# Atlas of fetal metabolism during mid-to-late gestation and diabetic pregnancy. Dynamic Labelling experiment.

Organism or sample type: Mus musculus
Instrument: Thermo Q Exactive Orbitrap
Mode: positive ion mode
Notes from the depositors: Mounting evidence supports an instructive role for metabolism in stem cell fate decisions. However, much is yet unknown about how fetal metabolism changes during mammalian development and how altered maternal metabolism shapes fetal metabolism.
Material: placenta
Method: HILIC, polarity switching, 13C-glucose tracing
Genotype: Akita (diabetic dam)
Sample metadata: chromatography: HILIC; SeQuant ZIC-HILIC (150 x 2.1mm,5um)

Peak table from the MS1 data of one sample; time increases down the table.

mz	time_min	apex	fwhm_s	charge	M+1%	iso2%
111.081	23.04	1.7e4	27	-	-	-
137.132	23.04	1.7e4	340	-	-	-
335.156	23.04	1.7e4	23	-	-	-
219.982	23.04	1.6e4	17	-	-	-
357.988	23.04	1.6e4	55	-	-	-
183.101	23.04	1.5e4	24	-	-	-
121.101	23.04	1.5e4	34	-	-	-
261.159	23.04	1.5e4	13	-	-	-
209.153	23.04	1.4e4	17	-	-	-
213.184	23.04	1.4e4	20	-	-	-
195.137	23.04	1.3e4	20	-	-	-
241.216	23.04	1.3e4	20	-	-	-
191.164	23.04	1.3e4	20	-	-	-
223.169	23.04	1.3e4	34	-	-	-
133.101	23.04	1.2e4	27	-	-	-
284.919	23.04	1.2e4	24	-	-	-
179.990	23.04	1.2e4	13	-	-	-
178.956	23.04	1.1e4	27	-	-	-
171.101	23.04	1.0e4	17	-	-	-
423.959	23.04	1.0e4	17	-	-	-
136.075	23.04	9.7e3	334	-	-	-
262.912	23.04	9.6e3	60	-	-	-
153.127	23.04	9.4e3	343	-	-	-
93.070	23.04	9.0e3	37	-	-	-
126.055	23.04	8.3e3	47	-	-	-
291.169	23.04	8.2e3	31	-	-	-
191.179	23.04	7.0e3	13	-	-	-
215.163	23.04	6.6e3	403	-	-	-
139.987	23.04	6.3e3	27	-	-	-
238.179	23.09	8.3e4	13	-	-	-
158.154	23.09	7.0e4	17	-	-	-
282.278	23.09	6.6e4	13	-	-	-
173.117	23.09	6.3e4	17	-	-	-
146.980	23.09	5.4e4	20	-	-	-
193.158	23.09	4.4e4	13	-	-	-
335.124	23.09	4.2e4	13	-	-	-
170.117	23.09	4.2e4	13	-	-	-
117.070	23.09	4.0e4	17	-	-	-
125.071	23.09	3.9e4	24	-	-	-
228.231	23.09	3.8e4	17	-	-	-
280.262	23.09	3.5e4	13	-	-	-
272.257	23.09	3.5e4	13	-	-	-
135.080	23.09	3.2e4	13	-	-	-
247.179	23.09	3.2e4	10	-	-	-
142.122	23.09	3.1e4	13	-	-	-
175.148	23.09	3.0e4	13	-	-	-
336.324	23.09	2.9e4	10	-	-	-
196.169	23.09	2.7e4	10	-	-	-
186.185	23.09	2.4e4	13	-	-	-
125.096	23.09	2.3e4	34	-	-	-
226.179	23.09	2.1e4	20	-	-	-
198.185	23.09	2.0e4	10	-	-	-
156.138	23.09	2.0e4	20	-	-	-
200.164	23.09	2.0e4	13	-	-	-
168.138	23.09	1.9e4	17	-	-	-
154.122	23.09	1.7e4	13	-	-	-
208.169	23.09	1.4e4	10	-	-	-
112.076	23.09	1.2e4	272	-	-	-
183.138	23.09	1.1e4	27	-	-	-
184.169	23.09	1.1e4	17	-	-	-
181.122	23.09	1.0e4	77	-	-	-
209.059	23.09	1.0e4	24	-	-	-
103.956	23.09	9.8e3	13	-	-	-
138.091	23.09	7.5e3	24	-	-	-
95.086	23.15	6.8e4	48	-	-	-
310.309	23.15	5.4e4	13	-	-	-
360.322	23.15	4.1e4	13	-	-	-
210.185	23.15	3.5e4	13	-	-	-
172.169	23.15	2.3e4	17	-	-	-
112.108	23.15	2.2e4	13	-	-	-
206.943	23.15	1.5e4	54	-	-	-
249.195	23.15	1.5e4	10	-	-	-
169.133	23.15	1.4e4	31	-	-	-
144.138	23.15	1.3e4	27	-	-	-
151.086	23.15	8.9e3	24	-	-	-
122.096	23.21	4.8e4	17	-	-	-
295.069	23.21	4.4e4	14	-	-	-
603.817	23.21	6.2e3	38	-	-	-
136.112	23.21	6.0e3	38	-	-	-
96.064	23.21	5.0e3	45	-	-	-
418.870	23.21	5.0e3	24	-	-	-
112.108	23.26	1.6e4	27	-	-	-
234.929	23.26	5.7e3	27	-	-	-
716.826	23.26	5.1e3	55	-	-	-
274.273	23.32	6.6e4	14	-	-	-
680.478	23.32	6.6e4	24	1	46	13
685.433	23.32	3.1e4	21	1	40	-
369.383	23.32	1.7e4	31	1	23	-
341.351	23.32	1.5e4	31	-	-	-
158.096	23.32	1.1e4	21	-	-	-
866.758	23.32	4.8e3	72	-	-	-
484.841	23.32	4.6e3	21	-	-	-
738.808	23.32	4.5e3	96	-	-	-
114.128	23.32	3.9e3	165	-	-	-
184.063	23.32	3.9e3	14	-	-	-
246.242	23.38	6.7e4	17	-	-	-
218.211	23.38	2.5e4	21	-	-	-
313.320	23.38	2.0e4	27	-	-	-
145.076	23.38	1.7e4	17	-	-	-
605.791	23.38	8.9e3	62	-	-	-
128.975	23.38	3.5e3	45	-	-	-
168.068	23.44	4.1e4	69	-	-	-
285.289	23.44	8.1e3	27	-	-	-
232.040	23.44	7.2e3	79	-	-	-
793.763	23.44	5.3e3	65	-	-	-
634.817	23.44	5.1e3	31	-	-	-
625.784	23.44	4.8e3	24	-	-	-
99.044	23.44	4.1e3	28	-	-	-
146.117	23.44	4.0e3	175	-	-	-
409.142	23.44	3.6e3	28	-	-	-
573.950	23.44	3.1e3	165	-	-	-
130.122	23.50	1.6e4	110	-	-	-
512.502	23.50	8.0e3	24	-	-	-
154.053	23.50	5.4e3	62	-	-	-
687.800	23.50	5.2e3	34	-	-	-
96.045	23.50	3.4e3	86	-	-	-
647.456	23.55	1.5e4	31	1	46	-
128.969	23.55	7.7e3	34	-	-	-
128.938	23.55	4.9e3	45	-	-	-
140.068	23.61	5.7e3	73	-	-	-
206.024	23.61	4.6e3	86	-	-	-
120.056	23.61	4.0e3	93	-	-	-
910.719	23.61	3.4e3	55	-	-	-
204.122	23.61	3.3e3	55	-	-	-
299.305	23.61	3.2e3	24	-	-	-
128.082	23.61	2.7e3	24	-	-	-
800.808	23.67	2.5e3	58	-	-	-
540.533	23.73	6.4e3	34	-	-	-
327.336	23.73	3.2e3	45	-	-	-
128.949	23.79	3.5e4	28	-	-	-
112.108	23.79	2.0e4	38	-	-	-
438.377	23.79	3.4e3	72	-	-	-
181.097	23.79	2.7e3	96	-	-	-
369.022	23.84	7.2e4	59	1	24	75
413.012	23.84	1.4e4	59	1	28	85
526.429	23.84	3.4e3	41	-	-	-
128.970	23.90	4.8e3	24	-	-	-
132.102	23.90	3.8e3	69	-	-	-
213.123	23.90	3.6e3	27	-	-	-
209.059	23.90	3.4e3	28	-	-	-
242.157	23.96	3.4e3	34	-	-	-
132.065	23.96	2.6e3	31	-	-	-
88.077	23.96	2.6e3	62	-	-	-
279.100	23.96	2.5e3	41	-	-	-
446.999	24.01	3.9e3	45	-	-	-
400.836	24.01	3.4e3	86	-	-	-
112.051	24.07	3.8e3	75	-	-	-
157.084	24.07	3.1e3	124	-	-	-
88.040	24.07	2.9e3	52	-	-	-
156.042	24.13	8.9e3	131	-	-	-
128.968	24.13	5.8e3	120	-	-	-
178.133	24.13	3.8e3	113	-	-	-
160.901	24.13	3.5e3	113	-	-	-
866.726	24.13	3.1e3	21	-	-	-
95.086	24.19	7.0e4	17	-	-	-
771.781	24.19	3.6e3	34	-	-	-
249.184	24.19	2.8e3	27	-	-	-
169.133	24.19	2.6e3	24	-	-	-
112.120	24.24	4.2e3	45	-	-	-
175.089	24.24	3.1e3	59	-	-	-
687.799	24.30	4.2e3	151	-	-	-
212.084	24.36	3.4e3	24	-	-	-
447.346	24.36	2.9e3	27	-	-	-
225.184	24.36	2.5e3	35	-	-	-
432.278	24.42	3.0e3	165	-	-	-
488.415	24.42	3.0e3	34	-	-	-
172.169	24.42	2.7e3	14	-	-	-
112.095	24.42	2.5e3	31	-	-	-
128.960	24.47	1.5e4	127	-	-	-
108.045	24.47	2.8e3	17	-	-	-
112.108	24.53	3.2e4	72	-	-	-
700.763	24.53	3.3e3	48	-	-	-
102.974	24.53	2.6e3	37	-	-	-
83.086	24.59	4.0e3	97	-	-	-
128.932	24.59	2.8e3	31	-	-	-
406.221	24.59	2.8e3	48	-	-	-
223.169	24.59	2.8e3	38	-	-	-
634.819	24.59	2.5e3	17	-	-	-
299.305	24.59	2.4e3	37	-	-	-
255.068	24.64	7.4e3	253	-	-	-
477.845	24.64	3.5e3	27	-	-	-
321.040	24.64	3.4e3	82	-	-	-
141.138	24.64	3.4e3	211	-	-	-
251.200	24.64	3.0e3	34	-	-	-
157.122	24.64	2.9e3	37	-	-	-
370.185	24.64	2.4e3	20	-	-	-
118.068	24.64	2.4e3	58	-	-	-
128.963	24.70	6.4e3	44	-	-	-
645.809	24.70	4.2e3	158	-	-	-
448.849	24.70	3.5e3	151	-	-	-
526.429	24.70	3.1e3	62	-	-	-
554.812	24.70	2.5e3	55	-	-	-
171.102	24.76	2.8e3	65	-	-	-
112.121	24.81	4.3e3	55	-	-	-
128.965	24.81	4.0e3	31	-	-	-
888.738	24.81	3.4e3	38	-	-	-
581.836	24.81	2.6e3	17	-	-	-
134.071	24.87	2.9e3	31	-	-	-
112.099	24.93	4.6e3	96	-	-	-
541.397	24.93	2.4e3	24	-	-	-
